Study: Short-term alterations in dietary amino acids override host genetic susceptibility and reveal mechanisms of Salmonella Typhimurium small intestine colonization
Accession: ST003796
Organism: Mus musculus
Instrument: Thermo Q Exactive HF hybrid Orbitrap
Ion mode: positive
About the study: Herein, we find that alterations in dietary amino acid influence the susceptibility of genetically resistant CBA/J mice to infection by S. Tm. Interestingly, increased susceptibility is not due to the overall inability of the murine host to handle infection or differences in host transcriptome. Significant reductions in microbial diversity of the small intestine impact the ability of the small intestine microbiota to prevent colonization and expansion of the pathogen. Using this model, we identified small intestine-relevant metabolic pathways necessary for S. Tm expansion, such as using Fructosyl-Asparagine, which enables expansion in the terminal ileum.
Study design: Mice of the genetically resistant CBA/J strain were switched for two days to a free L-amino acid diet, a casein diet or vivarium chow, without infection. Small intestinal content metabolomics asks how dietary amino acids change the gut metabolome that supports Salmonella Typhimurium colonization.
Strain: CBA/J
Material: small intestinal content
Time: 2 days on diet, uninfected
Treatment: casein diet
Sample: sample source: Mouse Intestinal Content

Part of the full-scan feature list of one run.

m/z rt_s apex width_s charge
503.3034 146 4.7e5 20 -
91.0545 146 4.4e5 17 -
515.2869 146 3.2e6 14 -
498.2683 146 7.1e5 16 -
573.3568 146 6.3e5 18 -
517.3078 146 6.0e5 16 -
126.0219 146 6.6e5 16 -
1016.6271 147 6.4e5 15 -
516.2793 147 5.3e5 12 -
1001.6057 147 1.1e6 17 1
517.3534 147 6.8e5 16 1
517.3490 147 5.2e5 11 1
467.2820 147 4.0e5 14 -
500.3214 147 3.8e5 7 -
517.3599 147 3.2e5 12 -
870.5544 147 4.7e5 10 1
1030.6060 147 1.1e6 13 1
517.3123 147 6.6e5 12 -
516.2894 147 5.1e5 14 -
105.0699 148 3.5e5 19 -
92.0372 148 8.9e5 16 -
457.3382 148 4.2e5 9 -
116.0705 148 3.4e5 3 -
499.3198 148 7.1e5 21 -
478.2622 148 6.6e5 25 -
575.3724 148 6.1e5 15 -
650.3895 148 5.1e5 13 -
1044.5851 148 3.8e5 11 1
1013.5794 148 3.1e6 14 1
556.3300 148 1.1e6 17 -
132.8252 148 5.5e5 18 -
533.3055 149 3.3e6 18 -
466.2787 149 1.2e6 20 -
151.0754 149 5.9e5 8 -
116.0705 149 4.0e5 2 -
74.0964 149 2.7e6 2 -
462.2669 150 5.3e5 14 1
656.3136 151 6.0e5 9 1
534.3187 151 4.7e5 16 -
485.2925 151 3.3e5 18 -
482.2145 152 3.4e5 9 1
358.2698 152 6.4e5 10 1
497.3041 152 4.1e5 17 1
443.3227 152 9.6e5 8 -
74.0964 153 2.7e6 1 -
116.0705 153 3.6e5 3 -
92.0372 153 7.5e5 3 -
457.2114 154 1.1e6 12 -
243.1340 154 5.1e5 8 -
985.5845 154 4.3e5 13 1
74.0964 155 3.0e6 2 -
560.3353 155 6.1e5 6 -
450.2670 156 5.9e5 16 -
546.3203 156 5.4e5 7 -
74.0964 157 3.2e6 3 -
468.2778 158 3.3e5 14 -
566.3357 158 7.2e5 16 -
74.0964 159 3.2e6 1 -
92.0372 159 8.2e5 19 -
176.0740 160 4.7e5 11 1
74.0964 160 3.3e6 2 -
100.1122 160 5.0e5 9 -
74.0964 161 3.5e6 2 -
559.3410 162 8.2e5 21 -
74.0964 163 3.4e6 2 -
102.1278 163 6.5e5 2 -
346.2223 163 5.2e5 9 -
555.3097 163 3.9e5 11 1
102.1278 165 6.7e5 5 -
116.0705 165 4.6e5 6 -
486.2881 165 6.1e5 20 -
136.0618 165 5.3e5 2 -
466.3163 166 3.3e6 8 1
448.3056 166 5.0e5 8 1
510.3539 166 3.9e5 7 1
511.3741 166 3.5e5 9 -
483.3428 167 1.8e6 8 1
536.2650 168 1.2e6 12 -
488.2391 168 4.9e5 9 -
97.0762 168 5.2e5 5 -
1027.5586 168 4.0e5 24 -
177.0910 168 3.5e5 9 -
246.1700 169 4.6e5 9 1
97.0762 169 6.7e5 1 -
491.1886 169 5.6e5 8 -
666.3846 169 4.1e5 17 -
537.2686 169 3.4e5 12 -
630.4210 169 5.0e5 10 -
553.2941 169 4.5e5 11 -
136.0618 170 1.7e6 4 1
514.2661 170 3.6e5 7 1
116.0705 170 5.1e5 7 -
301.1182 170 3.6e5 9 -
136.0619 171 1.7e6 2 -
118.0861 171 3.7e5 14 1
97.0762 172 7.5e5 3 -
344.2067 172 5.8e5 8 1
162.0761 173 3.9e5 20 -
102.1278 175 6.9e5 8 -
134.1176 176 3.7e5 7 -
92.0372 176 7.5e5 2 -
302.1961 178 1.4e6 6 1
539.2839 178 3.4e5 11 -
533.3445 179 9.9e5 3 -
504.2070 179 4.1e5 6 -
344.2543 179 1.6e6 15 -
83.0608 179 6.3e5 9 -
126.0219 180 1.3e6 3 -
533.2674 180 3.4e5 6 -
533.3492 182 1.8e6 6 -
516.2802 182 5.6e5 7 -
534.3094 183 5.1e5 3 -
126.0219 183 1.7e6 2 -
560.3349 183 7.2e5 14 -
516.3171 183 6.8e5 9 -
404.2278 183 4.7e5 2 -
145.1012 183 3.3e5 7 -
533.3776 184 6.2e5 1 -
533.2876 184 5.1e5 6 -
533.2810 184 4.9e5 6 -
114.6202 184 3.5e5 15 -
533.3492 184 2.1e6 3 -
782.9593 184 1.5e6 9 -
1035.5947 184 7.9e5 16 1
128.0620 184 3.9e5 16 -
480.2982 184 3.6e5 2 -
498.3060 184 4.8e5 17 -
533.3628 185 5.8e5 17 -
799.9861 185 3.2e5 3 -
439.2419 186 4.7e5 14 -
533.3561 186 1.1e6 15 -
773.9441 186 1.0e6 13 2
536.4721 186 3.4e5 19 -
533.3491 186 2.3e6 2 1
782.4576 186 1.7e6 12 1
133.3307 186 1.4e6 18 -
516.2808 186 7.5e5 3 -
133.5815 186 3.9e5 17 -
480.2974 186 3.9e5 2 -
1049.6197 187 2.8e6 16 -
1041.1052 187 1.2e6 15 1
92.0372 187 8.6e5 12 -
791.4722 187 5.6e5 6 -
775.4466 187 3.5e5 5 -
131.0855 187 3.4e5 16 -
133.1011 187 3.3e5 8 -
533.2877 187 6.2e5 5 -
119.0855 187 4.7e5 15 -
497.3044 187 1.4e6 18 -
559.3407 187 1.1e6 18 -
143.0855 187 4.4e5 3 -
145.1012 187 4.4e5 12 -
208.0638 187 3.3e5 4 -
1033.0921 188 5.3e5 13 -
436.1600 188 5.1e5 8 -
280.1736 188 4.9e5 8 -
533.3013 188 2.1e6 19 1
126.0219 188 2.1e6 6 -
1039.5967 188 5.0e5 6 -
157.1012 188 3.6e5 15 -
783.9597 188 4.8e5 7 -
279.1702 189 2.8e6 8 -
533.2945 189 1.1e6 11 -
1041.6054 189 8.0e5 13 -
158.1540 189 4.1e5 8 -
126.0219 190 2.0e6 4 -
501.2876 190 6.6e5 13 -
873.4341 191 9.3e5 11 1
129.0697 191 3.6e5 11 -
133.3291 191 2.2e6 21 -
500.2946 191 1.9e6 18 -
500.2840 191 1.8e6 18 -
1040.1027 191 1.5e6 15 -
438.2387 191 1.4e6 25 -
114.6189 191 1.2e6 17 -
530.2197 191 7.2e5 19 -
536.4582 191 6.9e5 19 -
133.5798 191 6.5e5 20 -
159.1169 191 6.3e5 16 1
478.2616 191 5.6e5 18 -
423.1981 191 4.5e5 8 -
355.2630 191 3.9e5 14 1
516.3210 191 3.9e5 2 -
147.1168 191 3.5e5 6 -
199.1481 191 3.5e5 4 -
137.0458 191 9.4e5 8 -
483.2769 191 8.7e5 9 -
114.7304 191 6.5e5 16 -
105.0699 191 6.5e5 16 -
1047.6052 191 4.8e5 10 -
1032.0912 192 1.2e6 15 -
450.2669 192 3.2e5 5 -
1039.0951 192 3.7e5 11 -
1040.6045 192 1.8e6 13 -
91.0545 192 6.5e5 18 -
1049.1173 192 5.2e5 5 -
790.9703 192 4.7e5 6 -
530.2063 192 3.8e5 20 -
229.1183 193 1.6e6 6 -
318.1811 193 7.0e5 11 -
781.4497 193 4.3e5 7 2
480.2567 193 3.5e5 4 -
74.0964 193 1.3e6 1 -
516.3175 193 7.1e5 3 -
337.2524 193 5.0e5 14 -
515.2867 194 3.5e6 18 -
232.1543 194 5.8e5 7 -
744.4097 194 3.6e5 7 1
533.2877 194 6.6e5 2 -
497.2758 194 4.7e5 16 -
1046.6016 194 7.4e5 17 -
516.2808 195 8.3e5 12 -
533.3064 195 3.3e6 19 -
533.2717 195 5.3e5 2 -
270.1546 195 4.7e5 4 -
266.1233 195 4.8e5 9 -
496.2725 195 1.4e6 18 -
92.0372 195 7.7e5 5 -
1027.5587 195 5.6e5 8 -
253.1281 195 3.6e5 5 -
516.3172 196 5.3e5 4 -
139.0502 196 3.3e5 8 -
513.2996 197 3.7e5 9 -
547.3408 198 2.6e6 17 1
530.3149 198 7.7e5 12 -
1028.5622 198 4.3e5 4 -
760.4772 198 5.8e5 11 -
74.0964 199 2.4e6 6 -
516.2808 199 6.3e5 3 -
435.2600 200 1.3e6 11 -
209.1019 200 3.9e5 5 -
459.3172 201 3.6e5 9 -
480.2982 201 3.5e5 3 -
313.1544 201 3.2e5 8 1
116.0705 202 6.0e5 25 -
321.1113 203 3.8e5 5 -
268.1039 203 5.6e5 8 1
74.0964 203 2.8e6 6 -
458.2018 203 1.2e6 7 -
407.2386 204 9.9e5 10 -
533.3492 204 8.3e5 4 -
92.0372 204 7.7e5 7 -
629.3574 204 5.1e5 8 -
480.2968 204 3.8e5 6 -
480.2573 205 3.6e5 12 -
512.2675 205 1.7e6 14 -
378.2385 207 3.8e5 8 1
102.1278 207 5.5e5 20 -
74.0964 207 2.8e6 5 -
513.2706 207 5.0e5 13 -
118.0861 207 3.4e5 13 -
352.1653 208 4.4e5 9 1
482.2735 209 2.4e6 37 -
74.0964 209 2.5e6 4 -
166.0723 209 5.5e5 6 -
120.0673 210 3.6e5 36 -
253.0930 210 3.3e5 7 -
340.1753 210 3.5e5 6 1
342.2386 210 3.3e5 11 1
302.1960 210 4.2e5 7 -
516.3196 210 4.0e5 15 -
771.3809 210 3.5e5 11 1
533.3489 211 1.5e6 6 -
769.3646 211 3.3e5 9 -
92.0372 211 8.1e5 10 -
483.2867 212 3.5e5 19 -
330.2384 212 6.5e5 7 -
516.3211 213 4.5e5 7 -
533.2741 213 3.4e5 3 -
533.3474 214 2.5e6 4 -
133.3310 215 2.0e6 1 -
534.2972 215 4.2e5 2 -
516.3385 215 3.9e5 8 -
516.2762 215 5.6e5 7 -
534.3685 215 3.5e5 4 -
533.3761 215 9.9e5 4 -
128.0619 216 8.3e5 4 -
516.3172 216 5.1e5 3 -
533.3842 216 8.4e5 1 -
533.2739 216 1.1e6 3 -
533.2877 217 1.1e6 4 -
199.1481 217 8.5e5 4 -
533.2936 217 1.6e6 7 -
534.3524 217 1.3e6 3 -
516.3197 217 6.9e5 10 -
533.2362 218 4.8e5 2 -
680.4795 218 4.6e5 30 -
279.1702 218 4.3e5 13 -
74.0599 218 3.2e5 3 -
533.1000 218 5.8e5 21 -
126.0219 219 1.5e6 5 -
210.1358 219 5.9e5 13 -
534.2972 219 6.0e5 2 -
169.1011 219 8.6e5 10 -
516.3391 219 4.3e5 4 -
559.3403 220 1.1e6 19 -
129.0697 220 7.3e5 18 -
211.1481 220 6.5e5 6 -
519.2978 220 1.5e6 33 -
118.0649 220 4.3e5 9 -
464.2631 220 8.9e5 18 -
115.0541 220 5.7e5 8 -
117.0697 221 4.7e5 8 -
533.5569 221 5.9e5 18 -
165.0699 221 3.5e5 12 -
464.2735 221 8.1e5 19 -
516.2807 222 5.4e5 8 -
533.3627 222 1.6e6 13 -
534.3518 222 1.4e6 4 -
533.2808 222 1.1e6 6 -
227.1793 222 3.8e5 12 -
799.4837 222 3.5e5 2 -
223.1480 222 5.3e5 6 -
533.2583 223 5.3e5 7 -
91.0545 223 1.1e6 19 -
1033.0930 223 8.2e5 6 -
533.2297 223 7.2e5 2 -
1042.6061 223 4.9e5 4 -
167.0855 223 3.6e5 21 -
153.0698 223 3.2e5 14 -
143.0855 223 1.1e6 19 -
537.3367 223 4.8e5 18 -
142.0777 223 9.3e5 17 -
147.1168 223 3.2e5 14 -
501.2969 224 3.5e5 19 -
197.1325 224 5.5e5 12 -
209.1324 224 2.8e6 18 -
227.1429 224 1.6e6 17 -
183.1168 224 1.3e6 18 1
199.1481 224 1.1e6 15 -
105.0699 224 9.7e5 17 -
195.1168 224 4.3e5 16 -
185.0961 224 4.2e5 3 -
116.6223 224 4.0e5 19 -
1036.5946 224 3.6e5 18 -
337.2523 224 1.8e6 18 -
319.2419 224 8.8e5 5 -
534.3589 224 7.0e5 3 -
173.1325 224 3.2e5 10 -
128.0620 225 1.2e6 16 -
159.1168 225 9.3e5 18 -
133.5814 225 8.5e5 19 -
141.0698 225 8.2e5 17 -
114.6202 225 6.8e5 15 -
133.1011 225 4.7e5 17 -
181.1011 225 4.7e5 14 -
617.3653 225 3.9e5 12 -
114.7304 225 1.3e6 18 -
208.0638 225 9.0e5 16 -
533.0941 225 5.4e5 16 -
531.2142 225 4.8e5 20 -
338.2557 225 4.3e5 16 -
257.8945 225 4.0e5 18 -
1049.1176 226 2.7e6 16 -
114.6189 226 2.3e6 19 -
133.5798 226 1.5e6 20 -
157.1012 226 1.4e6 14 -
129.0725 226 6.8e5 35 -
263.1423 226 4.0e5 6 -
119.0854 226 8.7e5 16 -
131.0855 226 6.8e5 17 -
533.5503 226 5.3e5 16 -
465.2661 226 3.3e5 22 -
155.0855 226 8.2e5 13 -
194.1090 226 4.4e5 10 -
1042.1058 226 1.0e6 12 -
500.2945 227 2.6e6 19 -
145.1012 227 8.7e5 17 -
179.0855 227 6.4e5 9 -
169.1011 227 9.5e5 8 -
115.0541 227 6.8e5 9 -
93.0701 227 3.3e5 17 -
534.3055 228 1.6e6 9 -
533.2876 228 1.5e6 6 -
185.1325 228 1.2e6 3 -
799.4838 228 3.5e5 1 -
534.3093 228 1.6e6 3 -
536.4581 228 1.5e6 21 -
533.2720 228 1.1e6 1 1
533.3858 228 7.0e5 2 -
116.5107 228 6.7e5 18 -
537.4699 228 5.4e5 20 -
124.5700 228 4.2e5 21 -
228.1464 228 3.5e5 9 -
1041.1052 228 3.3e6 14 -
126.0219 228 1.8e6 14 -
530.2196 228 1.7e6 21 -
530.2062 228 8.7e5 22 -
536.4720 228 7.6e5 21 -
213.1637 228 7.0e5 5 -
156.0934 228 5.5e5 14 -
225.1637 228 4.3e5 14 -
533.3623 228 1.4e6 2 -
155.0855 228 9.4e5 3 -
515.3157 229 1.0e6 23 -
241.1950 229 3.3e5 3 -
533.3758 229 1.4e6 4 1
533.3898 229 6.1e5 2 -
534.2733 229 3.3e5 2 -
533.3561 229 2.5e6 19 1
